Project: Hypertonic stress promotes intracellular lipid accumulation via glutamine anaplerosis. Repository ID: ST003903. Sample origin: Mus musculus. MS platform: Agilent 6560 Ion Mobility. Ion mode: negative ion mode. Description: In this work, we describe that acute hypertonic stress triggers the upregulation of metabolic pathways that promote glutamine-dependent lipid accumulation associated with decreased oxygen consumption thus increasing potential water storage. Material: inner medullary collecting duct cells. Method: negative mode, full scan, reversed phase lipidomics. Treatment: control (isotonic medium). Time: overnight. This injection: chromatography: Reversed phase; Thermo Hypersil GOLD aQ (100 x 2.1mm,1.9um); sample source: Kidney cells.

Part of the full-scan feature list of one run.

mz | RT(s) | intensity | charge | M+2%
832.5581 | 747 | 8.0e3 | 1 | -
1417.0742 | 748 | 1.8e4 | 1 | 53
1601.0671 | 748 | 1.2e4 | 1 | -
659.5189 | 748 | 8.9e3 | - | -
1573.1409 | 748 | 7.9e3 | - | -
1633.0674 | 749 | 2.3e4 | 1 | 72
698.5562 | 749 | 2.3e4 | 1 | -
1564.1192 | 749 | 1.7e4 | 1 | -
675.5354 | 749 | 1.2e4 | 1 | -
1512.0588 | 749 | 1.1e4 | 1 | 62
848.5451 | 749 | 1.0e4 | - | -
1583.0560 | 749 | 9.0e3 | - | -
1517.1880 | 749 | 8.7e3 | - | -
1567.0863 | 750 | 2.1e4 | 1 | -
1462.0281 | 750 | 1.9e4 | 1 | -
1475.0862 | 750 | 1.3e4 | 1 | -
1599.1780 | 750 | 8.6e3 | 1 | -
824.5795 | 751 | 2.4e4 | - | -
1609.0687 | 751 | 1.6e4 | 1 | -
1520.0557 | 751 | 1.1e4 | 1 | -
723.5300 | 751 | 9.5e3 | - | -
1577.0778 | 752 | 1.1e4 | 1 | 44
840.5174 | 752 | 9.5e3 | - | -
930.5412 | 752 | 8.6e3 | - | -
721.5022 | 753 | 2.1e4 | - | -
798.5587 | 753 | 1.9e4 | - | -
1271.0164 | 753 | 1.3e4 | - | -
585.4847 | 753 | 1.1e4 | - | -
1636.0920 | 753 | 9.2e3 | - | -
522.4894 | 754 | 2.2e4 | 1 | -
1420.0384 | 754 | 2.0e4 | 1 | 43
1603.0957 | 754 | 9.3e3 | - | -
1437.0212 | 754 | 7.7e3 | 1 | -
815.5054 | 755 | 2.2e4 | - | -
929.5366 | 755 | 1.5e4 | - | -
661.5573 | 756 | 2.4e4 | 1 | -
743.5414 | 757 | 2.3e4 | - | -
1464.0405 | 757 | 1.3e4 | 1 | -
649.5599 | 757 | 1.2e4 | - | -
1653.1272 | 757 | 7.6e3 | 1 | 83
